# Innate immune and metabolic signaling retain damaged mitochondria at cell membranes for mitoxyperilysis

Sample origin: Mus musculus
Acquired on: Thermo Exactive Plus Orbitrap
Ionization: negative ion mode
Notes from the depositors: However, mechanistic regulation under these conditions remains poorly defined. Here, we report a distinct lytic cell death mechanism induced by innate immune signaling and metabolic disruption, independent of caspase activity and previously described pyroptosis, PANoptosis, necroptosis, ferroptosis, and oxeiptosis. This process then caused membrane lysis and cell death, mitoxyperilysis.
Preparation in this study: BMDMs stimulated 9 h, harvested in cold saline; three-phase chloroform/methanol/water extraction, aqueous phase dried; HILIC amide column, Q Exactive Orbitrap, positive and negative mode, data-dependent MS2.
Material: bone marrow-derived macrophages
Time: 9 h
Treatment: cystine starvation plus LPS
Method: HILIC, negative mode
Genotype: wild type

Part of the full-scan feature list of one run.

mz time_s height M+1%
473.0732 1077 5.1e5 -
637.0813 1077 4.8e5 -
451.0240 1077 4.8e5 -
428.0589 1077 4.6e5 -
719.0849 1077 3.6e5 -
719.0176 1077 3.3e5 -
637.0139 1077 3.1e5 -
195.0507 1077 3.1e5 -
649.0098 1077 2.2e5 -
127.0512 1077 1.8e5 -
345.0104 1077 8.6e4 -
369.0217 1079 8.5e5 -
539.9567 1079 3.8e5 -
532.0430 1079 3.2e5 -
432.9480 1079 2.5e5 -
514.9506 1079 1.8e5 -
292.0022 1079 1.6e5 -
72.3213 1079 1.3e5 -
233.1544 1079 6.7e4 -
506.9008 1081 1.0e6 -
673.9556 1081 9.2e5 11
132.0301 1081 8.5e5 -
591.9503 1081 8.3e5 -
342.8952 1081 7.8e5 -
588.9044 1081 6.7e5 -
838.5067 1081 5.9e5 66
837.9643 1081 5.7e5 -
879.5081 1081 4.9e5 -
752.9141 1081 4.9e5 -
342.9786 1081 4.7e5 -
797.5041 1081 4.6e5 -
670.9085 1081 4.5e5 -
236.0150 1081 4.4e5 -
715.4582 1081 4.2e5 -
774.8952 1081 3.6e5 -
421.0814 1081 3.4e5 -
856.8990 1081 3.0e5 -
633.4537 1081 3.0e5 -
118.9514 1081 2.9e5 -
164.0386 1081 2.8e5 -
621.9621 1081 2.6e5 63
838.4654 1081 2.6e5 -
662.9634 1081 2.5e5 -
592.4519 1081 2.4e5 -
350.9453 1081 2.1e5 -
510.0615 1081 2.0e5 -
318.0180 1081 2.0e5 -
728.0349 1081 2.0e5 -
258.9130 1081 1.6e5 -
839.5507 1081 9.6e4 -
755.9597 1083 6.4e5 -
311.0145 1083 6.2e5 -
414.9995 1083 5.8e5 -
756.5031 1083 5.6e5 -
579.0060 1083 4.6e5 -
242.9648 1083 4.2e5 -
661.0098 1083 3.9e5 -
468.9452 1083 3.9e5 -
320.9131 1083 3.4e5 -
140.9728 1083 3.4e5 -
160.9620 1083 3.3e5 -
674.4573 1083 3.2e5 -
580.9589 1083 3.1e5 -
797.4624 1083 3.0e5 -
646.0314 1083 2.5e5 -
402.9163 1083 2.1e5 -
211.0011 1083 1.9e5 -
732.0440 1083 1.8e5 -
564.0277 1083 1.7e5 -
282.0379 1083 1.6e5 -
422.9190 1083 1.4e5 -
231.0596 1086 1.0e6 -
842.0668 1086 6.9e5 -
313.5241 1086 5.2e5 -
258.1817 1086 5.0e5 -
409.9815 1086 3.1e5 -
386.9426 1086 2.6e5 -
491.9846 1086 2.5e5 -
573.9878 1086 2.2e5 -
304.9392 1086 1.8e5 -
140.9864 1086 8.3e4 -
61.0175 1088 9.8e5 -
82.0030 1088 4.7e5 -
241.0940 1088 4.2e5 -
673.9974 1088 3.9e5 -
322.0442 1088 3.1e5 -
422.1876 1088 2.3e5 -
504.1907 1088 1.5e5 -
308.0982 1088 7.0e4 -
624.0649 1090 9.9e5 -
378.0543 1090 9.1e5 -
542.0596 1090 8.4e5 -
706.0690 1090 7.9e5 -
788.0729 1090 5.1e5 -
340.1850 1090 4.8e5 -
87.0085 1090 6.7e4 -
114.9362 1090 4.6e4 -
300.0489 1093 3.6e5 -
843.0705 1093 3.0e5 -
459.0582 1093 2.5e5 -
295.0521 1093 2.4e5 -
705.0695 1093 2.0e5 -
880.5518 1093 1.5e5 -
180.9767 1093 6.9e4 -
213.0491 1095 9.1e5 -
131.0462 1095 6.4e5 -
141.0351 1095 4.8e5 -
377.0552 1095 2.5e5 -
541.0604 1095 2.4e5 -
691.9996 1095 2.1e5 -
171.0275 1095 2.1e5 -
141.0529 1095 1.7e5 -
784.0318 1095 1.5e5 -
80.9250 1095 1.4e5 -
85.0292 1095 7.6e4 -
93.4754 1095 4.6e4 -
202.0832 1097 9.3e5 -
284.0861 1097 4.6e5 -
748.1135 1097 2.9e5 -
282.1205 1097 2.6e5 -
821.0056 1097 9.1e4 -
647.0514 1097 8.4e4 -
209.9994 1097 5.7e4 -
174.0883 1100 7.3e5 -
420.0970 1100 5.4e5 -
338.0942 1100 5.0e5 -
502.0995 1100 3.4e5 -
666.1074 1100 3.3e5 -
584.1031 1100 2.8e5 -
374.0054 1100 2.3e5 -
141.0458 1100 7.2e4 -
774.9977 1100 6.1e4 -
147.9464 1102 3.3e5 -
155.0325 1102 3.2e5 -
87.0449 1102 1.8e5 -
140.9955 1102 1.6e5 -
66.9162 1102 6.9e4 -
97.1460 1102 5.0e4 -
868.0104 1104 6.8e5 -
202.9408 1104 5.9e5 -
337.0624 1104 5.7e5 -
98.9558 1104 5.0e5 -
140.9988 1104 4.8e5 -
786.0065 1104 4.7e5 -
82.0030 1104 3.9e5 -
342.8853 1104 3.8e5 -
419.0653 1104 3.7e5 -
501.0690 1104 3.7e5 -
583.0721 1104 3.5e5 -
141.0611 1104 3.0e5 -
662.9580 1104 2.7e5 -
506.8912 1104 2.7e5 -
211.0335 1104 2.5e5 -
665.0757 1104 2.2e5 -
140.9921 1104 1.6e5 -
785.5194 1104 1.3e5 -
140.7967 1104 7.3e4 -
62.1868 1104 6.0e4 -
255.0595 1107 5.9e5 -
243.0595 1107 3.6e5 -
272.1724 1107 2.7e5 -
426.0217 1107 2.0e5 -
448.0039 1107 1.6e5 -
339.0394 1109 7.5e5 -
237.0911 1109 6.7e5 -
158.0252 1109 4.8e5 -
816.0329 1109 3.7e5 -
421.0421 1109 2.6e5 -
765.5378 1109 2.6e5 -
221.0665 1109 2.5e5 -
847.5408 1109 2.4e5 -
281.0874 1109 1.9e5 -
305.1631 1109 6.3e4 -
341.1087 1111 1.0e6 15
210.0283 1111 8.8e5 -
466.0352 1111 7.5e5 -
570.0208 1111 7.1e5 -
652.0245 1111 6.5e5 -
225.0990 1111 6.2e5 -
734.0285 1111 6.0e5 -
217.0828 1111 4.6e5 -
303.0694 1111 4.2e5 -
548.0376 1111 4.2e5 -
335.9952 1111 4.1e5 -
488.0169 1111 3.5e5 -
483.1321 1111 3.1e5 -
724.5342 1111 2.9e5 -
423.1120 1111 2.7e5 -
140.9724 1111 2.6e5 -
898.0361 1111 2.5e5 -
806.5386 1111 2.4e5 -
319.0385 1111 2.0e5 -
101.0243 1111 8.6e4 -
500.0012 1113 9.7e5 -
314.0132 1113 7.9e5 -
417.9980 1113 7.1e5 -
582.0047 1113 6.9e5 -
664.0083 1113 6.5e5 -
396.0162 1113 6.2e5 -
746.0124 1113 3.5e5 -
828.0158 1113 2.9e5 -
692.9752 1116 4.3e5 -
260.0882 1116 3.7e5 -
495.1005 1116 2.9e5 -
82.0030 1118 4.0e5 -
180.9567 1118 2.1e5 -
456.0082 1118 1.4e5 -
72.3212 1118 1.3e5 -
140.0089 1118 1.3e5 -
774.9972 1120 1.8e5 -
691.9995 1120 1.4e5 -
304.5246 1120 1.4e5 -
140.9830 1120 1.3e5 -
116.9344 1120 6.8e4 -
140.9815 1120 5.8e4 -
267.0899 1120 4.5e4 -
119.0169 1123 5.2e5 -
341.0254 1123 4.1e5 -
445.0101 1123 2.9e5 -
527.0126 1123 2.6e5 -
609.0162 1123 2.0e5 -
691.0223 1123 1.6e5 -
146.0456 1123 1.2e5 -
703.0298 1123 6.2e4 -
195.0508 1123 5.4e4 -
456.2971 1123 4.8e4 -
445.0524 1125 8.4e5 -
141.0351 1125 5.1e5 -
275.0880 1125 3.1e5 -
821.0049 1125 2.3e5 -
735.0290 1125 1.6e5 -
305.0791 1125 6.9e4 -
226.0272 1125 6.9e4 -
880.0103 1125 6.6e4 -
326.1693 1127 5.7e5 10
244.1662 1127 5.5e5 -
188.0675 1127 3.3e5 -
408.1726 1127 2.7e5 -
270.0703 1127 2.5e5 -
338.0660 1127 2.4e5 -
744.0143 1127 2.1e5 56
97.0266 1127 1.6e5 -
140.9872 1127 1.2e5 -
304.8830 1127 5.2e4 -
140.9730 1130 3.1e5 -
490.1754 1130 1.7e5 -
868.0233 1130 1.6e5 -
105.9548 1130 1.3e5 -
141.0461 1130 8.6e4 -
477.9869 1130 6.5e4 -
261.0722 1132 3.3e5 -
785.0171 1132 2.4e5 -
702.0282 1132 2.1e5 -
149.9445 1132 2.1e5 -
103.9566 1132 1.8e5 -
527.9906 1132 1.7e5 -
264.1085 1132 1.5e5 -
283.0542 1132 1.4e5 -
882.0553 1132 1.4e5 -
304.9647 1132 1.1e5 -
141.2373 1132 6.6e4 -
505.7679 1132 5.5e4 -
346.1117 1132 5.4e4 -
319.0940 1132 4.5e4 -
478.9838 1135 5.7e5 -
97.0268 1135 1.6e5 -
141.0416 1135 1.2e5 -
538.0103 1135 1.1e5 -
82.0030 1137 3.7e5 -
140.9730 1137 3.0e5 -
611.9748 1137 2.5e5 -
703.0135 1137 1.6e5 -
504.9946 1137 1.4e5 -
482.9795 1137 1.2e5 -
586.9989 1137 7.0e4 -
880.5531 1137 5.6e4 -
341.1464 1139 5.0e5 -
140.9996 1139 4.4e5 -
826.0186 1139 2.7e5 -
480.9842 1139 2.3e5 -
141.0358 1139 2.1e5 -
505.1521 1139 1.9e5 -
125.9001 1139 1.4e5 -
211.0835 1139 1.3e5 -
140.9954 1139 1.2e5 -
395.9844 1139 6.3e4 -
60.0181 1139 6.0e4 -
423.1492 1142 3.1e5 -
141.0613 1142 3.0e5 -
587.1555 1142 1.9e5 -
141.0631 1142 1.6e5 -
785.5194 1142 1.4e5 -
123.9019 1142 1.4e5 -
114.9362 1142 1.2e5 -
141.0411 1142 1.1e5 -
182.9548 1142 1.0e5 -
136.9668 1142 7.8e4 -
304.9694 1142 5.6e4 -
61.9878 1142 4.7e4 -
128.0045 1144 1.4e5 -
141.0405 1144 1.0e5 -
867.0221 1146 3.0e5 52
560.9876 1146 1.8e5 -
284.1249 1146 1.6e5 -
479.9874 1146 1.4e5 -
140.9971 1146 1.3e5 -
96.9599 1146 1.3e5 -
313.9811 1146 4.7e4 -
329.5023 1149 5.6e5 -
509.0208 1149 2.5e5 -
574.9933 1149 2.5e5 -
236.0650 1149 1.4e5 -
398.9816 1149 1.3e5 -
403.1330 1149 1.2e5 -
724.9959 1149 1.2e5 -
301.0509 1149 1.1e5 -
320.0336 1149 5.8e4 -
318.9741 1149 4.0e4 -
78.9587 1151 5.5e5 -
141.0347 1151 4.1e5 -
234.9755 1151 3.8e5 -
471.1205 1151 3.1e5 -
635.1280 1151 1.9e5 -
236.9710 1151 1.5e5 -
511.0162 1151 1.1e5 -
91.6327 1151 1.0e5 -
136.9671 1151 9.3e4 -
662.0100 1151 8.7e4 -
786.0191 1151 5.8e4 -
669.0030 1151 5.7e4 -
341.1087 1153 2.7e5 -
274.1516 1153 2.3e5 -
179.0560 1153 1.8e5 -
329.0964 1153 1.6e5 -
356.1547 1153 1.4e5 -
593.0202 1153 1.3e5 -
221.0666 1153 1.1e5 -
357.1412 1153 9.1e4 -
744.5161 1153 9.1e4 -
347.0110 1153 4.3e4 -
61.0175 1156 8.9e5 -
741.0738 1156 2.7e5 155
504.0208 1156 1.8e5 -
321.1301 1156 1.3e5 -
233.1545 1156 1.1e5 -
279.4500 1156 9.9e4 -
477.9871 1156 9.8e4 -
140.9807 1156 9.2e4 -
396.9811 1158 3.9e5 -
236.0303 1158 3.7e5 -
748.4032 1158 1.8e5 -
185.1116 1158 1.3e5 -
168.0432 1158 1.1e5 -
326.1695 1158 1.1e5 -
562.9884 1158 8.6e4 -
879.9678 1158 8.6e4 -
141.0468 1158 7.9e4 -
233.9784 1158 4.5e4 -
567.9835 1158 4.3e4 -
304.8826 1158 4.0e4 -
225.0991 1161 5.8e5 -
82.0030 1161 3.3e5 -
340.0152 1161 3.1e5 -
318.0333 1161 2.0e5 -
768.0247 1161 4.4e4 -
544.1870 1163 4.9e5 17
200.9544 1163 4.8e5 -
154.0275 1163 4.0e5 -
525.1429 1163 3.1e5 -
141.0354 1163 3.1e5 -
465.1220 1163 2.7e5 -
547.1242 1163 2.7e5 -
410.9870 1163 1.7e5 -
307.1021 1163 1.6e5 -
586.0247 1163 1.1e5 -
675.0259 1163 8.1e4 -
425.1296 1165 3.6e5 -
383.1194 1165 3.1e5 -
739.0009 1165 3.1e5 -
686.2150 1165 3.0e5 -
768.2190 1165 2.2e5 -
819.0242 1165 2.0e5 -
141.0612 1165 2.0e5 -
160.9621 1165 1.7e5 -
689.1522 1165 1.3e5 -
607.1462 1165 1.1e5 -
570.0213 1165 9.1e4 -
141.0425 1165 7.7e4 -
246.1454 1168 3.7e5 10
656.9973 1168 3.0e5 26
316.9788 1168 1.4e5 -
756.9951 1168 1.0e5 -
428.0588 1168 8.8e4 -
97.0268 1168 8.7e4 -
140.9870 1168 5.7e4 -
489.0004 1168 4.7e4 -
352.0058 1168 4.0e4 -
889.5374 1168 3.9e4 -
243.9964 1170 9.4e5 -
328.1486 1170 3.9e5 -
